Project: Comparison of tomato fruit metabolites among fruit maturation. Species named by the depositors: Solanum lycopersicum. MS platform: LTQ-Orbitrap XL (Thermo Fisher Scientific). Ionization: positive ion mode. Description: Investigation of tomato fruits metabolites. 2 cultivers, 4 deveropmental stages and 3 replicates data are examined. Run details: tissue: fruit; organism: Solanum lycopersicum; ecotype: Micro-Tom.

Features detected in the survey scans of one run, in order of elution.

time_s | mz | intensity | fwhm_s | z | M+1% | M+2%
588 | 475.192 | 4.2e4 | 18 | - | - | -
588 | 265.161 | 4.2e4 | 9 | - | - | -
588 | 199.174 | 4.0e4 | 33 | - | - | -
588 | 265.148 | 3.8e4 | 14 | - | - | -
588 | 265.150 | 3.1e4 | 12 | - | - | -
590 | 532.250 | 5.6e4 | 14 | 1 | 37 | -
590 | 323.160 | 4.4e4 | 14 | - | - | -
594 | 398.202 | 2.0e5 | 15 | 1 | 15 | -
594 | 376.160 | 1.4e5 | 15 | 1 | 16 | -
594 | 195.065 | 9.2e4 | 13 | - | - | -
596 | 163.060 | 2.0e5 | 37 | 1 | 5 | -
596 | 374.145 | 1.5e5 | 15 | 1 | 21 | -
596 | 132.102 | 1.0e5 | 24 | - | - | -
596 | 197.081 | 9.4e4 | 19 | - | - | -
596 | 280.995 | 5.4e4 | 26 | - | - | -
596 | 811.919 | 5.3e4 | 383 | - | - | -
596 | 118.086 | 5.2e4 | 21 | - | - | -
596 | 279.988 | 4.6e4 | 24 | - | - | -
596 | 230.139 | 4.4e4 | 40 | - | - | -
596 | 251.034 | 4.0e4 | 26 | - | - | -
596 | 159.029 | 3.8e4 | 26 | - | - | -
597 | 104.071 | 6.3e4 | 56 | - | - | -
597 | 265.023 | 3.7e4 | 26 | - | - | -
599 | 378.044 | 3.3e4 | 33 | - | - | -
599 | 577.892 | 3.1e4 | 11 | - | - | -
601 | 199.175 | 4.2e4 | 20 | - | - | -
603 | 165.055 | 1.5e5 | 15 | 1 | 12 | -
603 | 666.224 | 3.8e4 | 12 | - | - | -
603 | 540.612 | 3.7e4 | 12 | - | - | -
605 | 327.107 | 1.3e5 | 15 | 1 | 19 | -
605 | 344.134 | 8.4e4 | 28 | - | - | -
605 | 806.308 | 4.2e4 | 14 | 1 | 46 | -
607 | 478.228 | 1.1e5 | 13 | 1 | 21 | -
607 | 258.170 | 4.9e4 | 13 | - | - | -
607 | 109.373 | 3.1e4 | 10 | - | - | -
607 | 376.046 | 3.0e4 | 32 | - | - | -
609 | 408.223 | 3.3e4 | 13 | - | - | -
611 | 366.177 | 1.1e5 | 12 | - | - | -
611 | 502.239 | 1.1e5 | 14 | 1 | 25 | -
611 | 556.239 | 3.4e4 | 17 | - | - | -
613 | 390.176 | 7.1e4 | 11 | - | - | -
613 | 193.086 | 6.9e4 | 14 | - | - | -
613 | 261.133 | 3.1e4 | 16 | - | - | -
614 | 244.118 | 1.1e5 | 26 | 1 | 11 | -
614 | 153.127 | 8.1e4 | 15 | - | - | -
614 | 235.177 | 5.8e4 | 10 | - | - | -
614 | 351.201 | 5.7e4 | 12 | - | - | -
614 | 483.243 | 5.1e4 | 12 | - | - | -
614 | 102.090 | 4.4e4 | 7 | - | - | -
614 | 333.191 | 3.9e4 | 17 | - | - | -
614 | 218.102 | 3.6e4 | 15 | - | - | -
616 | 406.164 | 1.0e5 | 50 | 1 | 15 | -
616 | 510.182 | 6.3e4 | 13 | 1 | 26 | -
616 | 1176.398 | 3.7e4 | 9 | 1 | 54 | -
618 | 439.055 | 6.6e4 | 29 | - | - | -
618 | 255.159 | 4.6e4 | 193 | - | - | -
618 | 443.100 | 3.5e4 | 19 | - | - | -
619 | 455.027 | 1.0e5 | 29 | 1 | 19 | 15
619 | 327.457 | 4.5e4 | 14 | - | - | -
619 | 411.162 | 3.9e4 | 27 | - | - | -
619 | 165.091 | 3.1e4 | 22 | - | - | -
619 | 448.181 | 3.0e4 | 9 | - | - | -
621 | 355.088 | 1.8e5 | 20 | 1 | 21 | -
621 | 454.019 | 1.4e5 | 26 | - | - | -
621 | 199.180 | 8.0e4 | 35 | - | - | -
621 | 588.077 | 5.3e4 | 12 | - | - | -
621 | 246.041 | 4.7e4 | 19 | - | - | -
621 | 797.195 | 3.9e4 | 18 | - | - | -
621 | 471.071 | 3.5e4 | 26 | - | - | -
621 | 189.729 | 3.2e4 | 34 | - | - | -
622 | 377.084 | 1.7e5 | 29 | 1 | 17 | -
622 | 425.066 | 5.6e4 | 26 | 1 | 20 | -
622 | 374.577 | 4.6e4 | 19 | - | - | -
622 | 763.115 | 4.1e4 | 22 | - | - | -
622 | 371.170 | 3.9e4 | 14 | - | - | -
622 | 796.187 | 3.2e4 | 17 | - | - | -
623 | 355.086 | 2.0e5 | 7 | 1 | 19 | -
623 | 760.302 | 1.4e5 | 17 | 1 | 38 | -
623 | 131.086 | 9.5e4 | 17 | - | - | -
623 | 434.238 | 8.2e4 | 29 | 1 | 30 | -
623 | 327.450 | 4.8e4 | 7 | - | - | -
623 | 355.063 | 4.8e4 | 21 | - | - | -
625 | 355.070 | 6.8e4 | 19 | - | - | -
625 | 794.380 | 4.9e4 | 14 | 1 | 37 | -
625 | 577.492 | 3.8e4 | 10 | - | - | -
626 | 963.376 | 1.2e5 | 22 | 1 | 57 | 17
626 | 355.077 | 1.1e5 | 15 | - | - | -
626 | 355.129 | 1.0e5 | 15 | - | - | -
626 | 225.528 | 1.0e5 | 24 | 2 | 28 | -
626 | 401.163 | 7.7e4 | 15 | - | - | -
626 | 287.060 | 3.2e4 | 31 | - | - | -
626 | 745.210 | 3.1e4 | 14 | 2 | 65 | -
627 | 389.181 | 9.2e4 | 19 | - | - | -
627 | 191.107 | 6.7e4 | 20 | - | - | -
627 | 327.461 | 6.1e4 | 14 | - | - | -
627 | 732.183 | 6.1e4 | 18 | - | - | -
627 | 809.122 | 4.8e4 | 22 | - | - | -
627 | 217.542 | 4.8e4 | 27 | - | - | -
627 | 226.547 | 4.0e4 | 26 | - | - | -
627 | 189.741 | 3.5e4 | 38 | - | - | -
